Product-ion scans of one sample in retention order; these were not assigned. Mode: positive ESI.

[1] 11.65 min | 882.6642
101.056 8
117.085 7
119.082 9
133.085 8
135.109 8
225.114 7
261.136 8
289.215 8
309.282 17
315.285 11
323.291 16
395.219 7
442.378 8
567.429 9
599.442 11
618.359 10
623.471 7
642.489 7
879.636 10
879.702 11
880.671 13
882.672 100

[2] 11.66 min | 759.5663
115.072 29
117.087 52
157.119 37
175.130 100
186.120 21
215.146 26
233.172 90
251.179 20
291.216 37
389.253 28
425.309 19
438.287 20
445.233 32
447.291 32
503.317 26
505.331 43
563.375 28
621.412 52
679.461 27
737.498 33
755.580 18
759.564 33

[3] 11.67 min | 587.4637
97.058 9
109.097 7
123.117 6
147.115 9
261.138 16
265.252 7
268.237 6
275.160 77
276.160 9
283.260 100
284.267 15
289.178 7
301.175 11
302.178 10
303.190 54
304.192 12
323.270 8
337.106 7
383.217 6
584.472 9
585.472 19
587.462 62

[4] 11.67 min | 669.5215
227.196 12
228.202 10
229.205 10
325.196 43
365.137 24
385.232 66
386.233 18
387.243 15
411.280 13
438.281 11
467.312 11
534.478 10
648.429 16
648.763 11
665.567 15
666.563 22
666.776 18
667.121 11
667.449 20
667.529 28
667.799 19
669.527 100

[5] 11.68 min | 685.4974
110.093 10
137.056 9
225.108 10
250.254 9
304.197 14
307.257 13
339.205 11
350.158 9
361.232 13
365.128 10
401.227 100
402.239 22
403.250 29
411.359 9
429.300 11
444.353 13
471.385 11
486.356 9
681.561 15
682.564 75
683.564 51
685.506 76

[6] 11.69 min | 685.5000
172.171 6
207.133 7
228.205 6
239.106 12
255.227 7
262.250 8
277.211 7
299.278 9
344.223 6
345.253 9
385.228 6
387.271 8
401.229 100
402.238 11
403.240 37
568.471 9
619.423 7
681.563 11
682.256 10
682.561 23
683.540 37
685.505 54

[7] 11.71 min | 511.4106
81.065 7
156.173 4
167.066 4
191.140 4
196.115 4
205.102 5
209.182 4
215.071 4
227.139 100
227.205 4
228.141 36
228.182 4
233.076 7
284.258 6
286.979 5
309.122 4
331.308 6
337.103 5
388.391 5
443.324 5
491.380 4
511.410 48

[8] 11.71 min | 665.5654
157.116 5
175.132 8
197.111 4
215.138 5
227.198 9
233.173 6
244.159 5
267.159 8
272.174 5
291.215 5
325.192 6
327.232 6
345.240 5
365.134 14
385.233 5
418.282 4
447.285 6
505.338 5
621.415 5
622.422 8
663.551 100
665.568 37

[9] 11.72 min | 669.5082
125.092 17
128.146 13
181.122 13
263.121 22
281.131 13
307.255 13
325.196 31
359.182 13
365.134 64
366.143 17
385.231 100
386.235 20
387.251 34
389.242 31
666.570 71
666.780 22
667.114 21
667.441 26
667.512 20
667.563 28
667.785 47
669.509 98

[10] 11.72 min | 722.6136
87.041 5
159.117 5
167.103 7
175.105 4
177.113 5
185.131 4
227.200 19
251.149 4
283.150 4
283.261 100
284.267 14
307.254 7
309.274 4
310.277 6
315.266 5
337.113 5
379.736 4
417.053 4
438.323 5
719.546 11
720.549 5
722.614 9

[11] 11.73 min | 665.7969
115.071 8
117.085 11
175.144 7
206.138 7
214.128 5
215.161 6
233.171 10
244.161 9
267.157 11
302.197 6
331.231 7
365.131 32
366.136 8
385.219 5
389.246 6
409.273 7
503.318 9
505.333 6
563.376 11
621.422 7
663.451 7
663.550 100

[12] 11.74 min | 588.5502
107.083 10
111.076 7
137.089 5
151.094 6
188.074 5
191.146 5
203.106 5
259.125 4
261.147 5
274.206 5
275.090 4
275.162 15
278.130 6
283.258 100
283.318 5
284.260 28
287.153 5
301.172 7
303.192 25
304.197 5
320.209 4
586.497 6

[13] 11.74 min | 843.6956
433.342 100
434.346 24
435.367 3
451.349 40
452.353 8
662.604 10
663.611 7
679.440 3
680.627 3
681.608 5
841.582 4
841.626 4
841.910 7
843.700 8

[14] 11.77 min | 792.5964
137.124 3
184.070 11
211.060 3
232.111 3
296.889 3
309.279 4
315.136 4
327.196 4
331.205 3
337.111 4
337.385 3
374.218 3
396.384 3
407.326 3
476.500 3
583.438 3
656.453 3
729.604 3
745.521 3
789.603 8
790.578 11
792.595 100

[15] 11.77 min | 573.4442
133.082 5
227.196 100
234.119 3
261.110 5
261.148 6
263.163 4
286.189 4
291.186 11
337.103 21
338.103 7
365.135 7
443.339 5
571.461 3
573.443 6

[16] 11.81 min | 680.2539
283.268 9
337.104 52
338.104 11
365.134 100
366.136 23
367.138 6
676.531 3

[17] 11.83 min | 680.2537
283.262 13
337.105 33
338.106 11
365.135 100
366.138 19

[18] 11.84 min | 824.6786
115.074 8
137.104 6
151.030 7
184.071 20
219.125 6
250.227 6
255.229 100
256.234 18
283.252 9
327.216 7
337.106 8
387.192 7
420.216 7
434.286 6
483.273 6
550.496 6
609.458 6
635.525 7
739.497 7
781.620 6
822.648 11
824.676 16

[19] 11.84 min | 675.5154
189.110 4
283.261 29
284.263 3
325.270 7
337.103 39
357.272 5
365.134 100
366.144 6
388.255 4
390.236 3
393.272 5
394.300 3
563.381 4
672.534 4
673.524 6
675.518 27

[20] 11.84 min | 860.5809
126.095 5
195.099 6
206.134 7
261.211 5
279.229 5
317.262 6
331.266 7
351.315 6
405.337 7
443.360 5
563.432 5
567.372 5
788.966 7
792.594 100
793.596 25
794.608 8
814.575 7
857.621 12
858.519 5
858.645 7
858.728 5
860.569 6

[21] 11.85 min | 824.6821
113.091 6
115.069 6
122.097 8
129.069 7
151.106 6
184.073 9
185.071 6
209.149 8
241.148 7
251.202 8
255.229 100
256.230 13
257.235 7
273.248 11
284.270 7
307.259 8
337.108 9
433.341 7
514.319 6
565.419 7
821.681 12
824.670 35

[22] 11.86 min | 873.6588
121.102 15
149.100 13
151.108 10
167.105 9
173.133 10
175.113 10
307.265 14
323.105 20
325.110 9
337.098 12
362.169 8
397.178 8
445.314 8
533.426 9
564.500 8
699.479 14
863.482 9
870.624 13
870.714 12
871.632 28
871.690 12
873.659 100

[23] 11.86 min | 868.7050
111.116 6
175.148 6
177.106 8
201.122 7
221.111 8
255.190 13
255.231 100
256.234 15
271.256 6
315.288 10
317.169 6
357.275 7
363.148 6
421.359 6
535.338 7
583.231 7
618.522 6
801.554 7
864.635 6
865.669 8
866.709 17
868.703 36

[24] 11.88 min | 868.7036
121.099 6
127.145 7
192.100 6
255.231 100
256.234 24
263.163 6
271.252 6
315.283 11
323.107 7
379.194 6
387.308 7
436.214 8
445.224 8
494.328 6
611.476 9
654.504 8
667.796 6
683.638 7
821.588 6
865.646 6
866.615 15
866.699 10

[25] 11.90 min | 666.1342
117.085 33
157.116 21
175.129 39
233.173 26
244.163 17
267.158 11
273.182 14
291.223 12
325.198 16
331.213 12
365.133 29
389.249 29
409.267 14
445.278 12
447.290 45
467.310 12
505.331 35
563.374 20
621.420 20
663.489 12
663.552 100
664.557 78

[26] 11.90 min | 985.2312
87.040 22
115.074 32
117.086 68
157.117 57
175.131 100
186.120 41
206.135 28
215.158 35
233.170 50
234.178 35
244.161 59
270.708 31
273.186 57
291.213 38
302.201 31
360.244 35
447.291 43
621.421 29
679.461 25
737.503 49
795.545 33
985.227 89

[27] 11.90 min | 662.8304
115.069 34
117.087 46
157.118 71
175.127 100
195.144 35
215.145 36
233.174 79
291.211 51
310.279 63
311.287 47
313.197 34
331.208 39
365.139 37
389.252 38
389.770 35
438.297 32
447.292 48
448.292 40
505.334 72
506.335 33
563.375 61
659.521 41

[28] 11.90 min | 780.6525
89.058 5
111.110 5
125.131 7
139.071 6
146.978 14
167.176 6
183.208 5
184.070 29
217.153 5
227.129 8
255.228 100
256.231 18
297.278 7
300.258 5
307.249 6
323.300 6
337.106 8
372.211 5
387.324 5
777.605 10
778.608 5
780.649 17

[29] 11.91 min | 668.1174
117.089 54
175.130 70
215.144 40
281.133 55
291.216 35
325.199 49
365.128 75
366.138 31
389.252 95
409.267 40
438.283 47
438.786 43
447.285 100
496.325 34
496.830 40
505.336 50
563.376 57
621.412 71
664.545 39
665.561 75
666.562 44
668.112 80

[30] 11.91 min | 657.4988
175.132 7
215.159 5
279.217 4
283.162 4
285.178 4
291.222 8
309.276 100
310.279 15
311.292 27
342.226 4
343.232 6
371.251 18
373.230 19
390.257 5
447.279 5
505.341 6
506.342 5
511.405 6
641.918 5
654.531 5
655.516 14
657.492 21

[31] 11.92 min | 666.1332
115.072 15
117.086 39
157.118 16
175.130 40
186.121 29
233.171 37
291.211 22
313.195 15
325.197 22
331.207 15
365.134 27
380.238 14
389.249 41
438.289 14
447.291 29
467.312 18
467.806 15
505.333 42
563.379 26
621.418 24
663.551 100
664.553 48

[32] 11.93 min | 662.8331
99.075 21
115.071 25
117.087 67
157.120 56
175.129 100
186.119 33
215.162 21
233.172 89
234.176 31
291.217 22
309.274 33
310.284 25
311.291 41
331.200 22
349.254 23
389.249 63
438.280 31
447.293 52
505.335 72
563.377 49
621.418 53
660.521 25

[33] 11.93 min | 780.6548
117.083 5
133.084 7
137.107 4
146.978 4
183.210 8
184.074 18
190.015 4
207.088 4
255.228 100
256.234 16
258.236 4
271.258 7
279.085 6
283.261 8
337.104 5
351.206 5
361.283 5
389.302 7
396.365 4
777.554 11
777.586 13
778.535 5

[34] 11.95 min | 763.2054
99.076 44
115.071 34
117.087 68
157.118 82
175.129 80
186.119 49
215.144 34
233.172 100
244.163 48
291.217 33
302.205 37
389.251 47
447.290 54
467.307 40
496.331 43
505.336 53
525.349 33
554.367 34
563.374 48
621.423 51
679.463 46
737.502 60

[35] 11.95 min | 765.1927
117.086 53
175.129 100
186.119 47
215.142 50
233.173 41
234.175 31
313.197 30
389.251 40
409.267 45
438.286 37
447.289 35
467.310 48
496.329 41
506.338 46
525.344 33
554.373 36
563.373 39
621.417 36
679.460 54
737.499 45
763.583 54
765.189 36

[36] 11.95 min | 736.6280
83.044 7
133.082 10
163.114 6
164.005 7
175.136 7
205.095 6
213.157 7
233.172 8
255.227 100
256.234 23
309.253 6
365.131 6
411.354 8
415.953 6
451.286 9
453.295 11
551.859 6
667.787 7
720.610 10
733.560 6
734.595 9
736.626 9

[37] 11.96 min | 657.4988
115.085 4
117.089 8
133.083 6
175.131 17
215.138 6
233.172 15
291.221 5
305.244 10
309.275 100
310.279 22
311.292 12
338.105 4
349.255 5
447.290 10
448.305 5
465.341 5
505.330 7
592.527 14
593.539 5
654.528 5
655.512 20
657.504 26

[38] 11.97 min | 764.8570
117.087 40
157.119 39
175.130 64
186.121 27
233.173 67
273.185 28
380.242 21
389.251 34
409.273 25
438.285 43
447.288 39
467.309 33
467.809 23
496.332 31
505.333 51
525.353 21
563.373 21
612.406 22
679.456 38
737.499 50
738.512 21
764.860 100

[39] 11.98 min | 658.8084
117.088 19
157.120 9
175.128 6
233.174 8
283.257 5
309.276 100
310.250 7
310.280 14
311.292 22
321.242 8
349.249 6
389.251 8
409.271 8
425.311 6
429.279 7
445.273 5
465.332 6
505.342 6
563.380 7
592.523 19
621.415 6
622.424 5

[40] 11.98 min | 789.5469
141.088 8
184.071 43
226.198 8
233.087 9
255.161 8
279.090 10
280.089 9
297.093 11
491.366 8
677.431 20
729.524 7
730.532 9
764.198 11
764.532 13
785.539 11
785.598 54
785.696 8
786.525 8
786.610 56
787.601 32
787.651 12
789.543 100

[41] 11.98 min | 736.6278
87.041 7
133.094 8
135.076 7
145.099 6
147.077 6
179.126 6
255.230 100
256.231 40
283.255 10
295.272 6
307.186 9
325.194 6
399.324 7
411.370 22
437.334 13
453.293 13
455.305 9
583.878 7
605.450 7
679.457 7
734.574 11
734.641 6

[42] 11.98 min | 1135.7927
99.079 22
101.092 10
159.133 15
176.130 9
206.136 16
215.142 12
233.166 25
293.200 10
302.202 10
331.237 15
332.224 13
418.290 11
534.382 10
571.379 9
619.432 10
621.428 16
1124.293 9
1132.340 32
1132.820 74
1133.317 100
1133.810 41
1135.794 76

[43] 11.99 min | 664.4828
115.070 23
117.086 82
157.119 45
175.128 100
186.121 60
215.143 27
215.157 24
233.173 67
244.161 33
273.184 25
291.213 40
365.131 26
389.250 51
409.266 31
438.785 25
447.292 99
467.306 33
505.335 70
563.377 57
564.379 23
621.417 68
622.424 37

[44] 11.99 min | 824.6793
89.054 4
133.083 4
141.160 3
159.117 5
173.127 4
175.132 5
215.167 5
227.236 3
241.208 4
255.228 100
256.233 21
271.257 5
283.260 5
284.263 3
299.256 8
417.164 4
499.370 4
565.423 3
758.580 3
822.586 4
822.650 6
824.688 15

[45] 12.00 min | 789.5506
99.040 9
161.087 9
166.099 9
184.069 34
233.116 8
233.171 9
297.098 38
297.271 8
298.095 14
307.190 8
309.272 8
445.234 14
496.826 9
632.441 9
679.450 9
729.522 10
764.528 19
785.620 33
786.584 43
786.606 45
787.608 18
789.546 100

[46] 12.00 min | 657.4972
99.079 7
117.087 5
157.118 12
233.171 7
289.198 5
305.243 10
309.276 100
310.279 36
311.292 8
331.219 5
340.292 5
369.239 4
373.227 5
409.268 5
447.290 5
459.364 7
467.815 6
505.330 10
563.372 7
592.521 17
654.515 5
655.491 12

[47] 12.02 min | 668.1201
117.085 26
186.121 32
215.141 34
233.174 23
244.164 28
342.216 25
365.131 57
380.248 25
389.246 58
408.253 26
409.263 80
438.279 23
447.291 69
448.292 26
467.305 48
505.332 74
563.375 68
621.422 51
622.417 26
665.551 58
666.558 44
668.117 100

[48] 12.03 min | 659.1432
115.069 4
117.086 6
175.131 13
221.188 4
233.170 7
283.262 4
309.275 100
310.278 21
311.288 18
312.296 6
317.204 4
321.233 4
373.230 6
380.243 7
389.255 6
409.272 4
505.333 6
563.375 4
592.520 6
621.414 5
655.500 4
657.506 8

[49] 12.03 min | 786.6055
184.069 34
217.076 11
279.088 26
297.095 78
298.098 19
353.156 46
354.162 31
406.342 10
445.229 26
446.228 22
483.302 13
764.189 13
764.513 25
772.191 12
782.591 13
782.653 11
783.576 21
783.647 24
784.537 15
784.585 41
784.634 14
786.601 100

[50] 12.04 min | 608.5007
153.092 10
159.114 8
195.173 8
237.145 8
243.158 8
283.258 8
323.189 34
325.205 40
326.206 25
327.222 9
328.229 20
330.250 8
337.100 8
338.102 9
351.227 23
352.228 19
365.141 13
605.417 10
605.449 18
606.456 16
606.507 15
608.496 100

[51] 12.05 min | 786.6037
184.072 13
256.233 15
297.095 27
307.253 10
350.900 10
353.158 58
409.227 9
409.381 9
411.389 9
412.396 11
445.233 39
485.365 10
595.419 10
751.672 9
764.196 12
764.502 16
783.548 12
783.620 22
783.668 11
784.435 22
784.583 33
786.607 100

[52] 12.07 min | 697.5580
209.155 7
211.138 7
249.135 7
251.122 12
323.193 8
334.248 8
383.321 11
387.249 9
411.246 9
412.254 8
413.264 25
415.283 9
419.248 16
497.384 7
562.541 7
627.435 11
629.450 7
631.460 26
632.470 8
694.565 10
695.571 21
697.551 100

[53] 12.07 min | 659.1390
115.071 5
117.088 14
175.128 10
283.261 5
309.275 100
310.281 26
311.291 20
331.206 4
357.286 4
373.231 7
387.246 4
389.249 3
409.265 3
438.287 7
443.343 3
447.296 5
505.326 4
590.473 4
616.447 4
621.420 5
655.501 6
657.475 4

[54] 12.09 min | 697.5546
137.079 8
173.117 8
227.160 6
255.228 12
283.262 9
301.223 5
305.237 12
324.200 11
365.125 6
385.243 9
413.259 8
437.339 10
441.321 8
627.426 9
629.460 8
631.470 25
631.527 8
632.464 6
636.554 5
694.534 6
695.526 18
697.554 100

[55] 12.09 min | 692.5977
111.075 7
131.084 8
159.102 7
184.103 8
235.167 9
255.229 100
256.233 16
267.152 9
283.260 14
291.211 7
309.277 12
338.106 10
437.342 29
531.819 7
627.440 9
667.453 9
667.802 8
668.099 11
668.480 8
689.491 17
690.540 20
692.605 8

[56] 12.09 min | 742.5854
207.133 16
245.229 13
257.242 13
309.275 12
323.189 17
325.203 10
330.201 9
331.190 10
354.322 11
366.257 9
419.259 9
427.239 10
457.289 9
605.453 22
606.450 21
737.500 12
739.519 12
739.572 28
739.623 23
740.513 17
740.563 11
742.589 100

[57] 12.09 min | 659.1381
117.086 10
157.123 5
173.116 5
175.129 8
227.130 4
233.169 6
249.143 4
255.150 4
283.271 5
291.212 3
309.278 100
310.277 28
311.292 10
312.288 4
339.284 5
389.245 7
447.288 8
563.378 4
619.408 3
621.420 4
657.497 9
657.561 4

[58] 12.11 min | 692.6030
89.052 5
95.079 4
99.038 4
107.082 5
151.106 4
216.931 5
223.137 4
233.177 4
255.230 100
283.258 14
284.269 9
297.280 10
301.204 4
412.239 4
435.281 11
437.339 14
439.297 4
667.789 9
689.502 19
689.562 8
690.546 9
692.595 8

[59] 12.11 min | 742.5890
135.151 11
147.116 10
159.135 11
182.048 12
226.949 15
233.010 11
255.211 14
309.274 12
327.223 13
343.221 12
545.403 12
603.514 16
605.445 25
606.450 16
671.599 11
677.594 16
686.117 11
732.524 13
739.588 21
740.587 30
740.991 11
742.583 100

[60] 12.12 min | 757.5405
117.087 60
157.119 60
173.113 18
175.130 100
176.134 25
215.161 20
233.171 97
244.162 24
273.187 20
291.214 48
367.267 17
389.253 32
447.297 25
467.312 21
483.354 23
505.335 44
563.374 23
621.419 33
679.458 39
680.454 18
737.499 27
755.545 21

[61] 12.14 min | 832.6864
119.086 11
150.136 8
167.163 10
175.132 11
205.100 9
221.830 8
233.165 14
245.181 8
283.265 8
307.261 100
308.261 12
311.296 9
447.317 12
509.380 8
549.413 10
627.484 12
697.463 8
774.555 9
824.401 8
828.650 15
829.625 54
830.638 39

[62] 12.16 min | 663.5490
117.088 20
175.129 31
233.169 20
309.274 14
311.294 17
351.219 11
380.238 13
389.245 36
409.266 16
438.285 14
447.291 46
467.305 15
496.327 13
496.834 9
505.333 32
506.335 17
563.372 50
621.415 38
622.416 19
660.514 10
661.529 18
663.550 100

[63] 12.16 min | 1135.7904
157.118 12
175.129 16
215.182 9
264.176 15
273.174 15
291.214 11
293.198 8
302.197 8
311.724 11
563.394 9
592.405 9
714.554 9
771.653 12
795.541 9
1124.364 10
1128.714 9
1132.302 25
1132.806 100
1133.317 68
1133.507 12
1133.812 29
1135.796 63

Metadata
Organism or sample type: Homo sapiens
Mass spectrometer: maXis
Study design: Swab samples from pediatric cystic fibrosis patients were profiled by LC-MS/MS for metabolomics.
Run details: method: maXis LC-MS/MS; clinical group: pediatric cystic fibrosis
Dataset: Pediatric CF samples
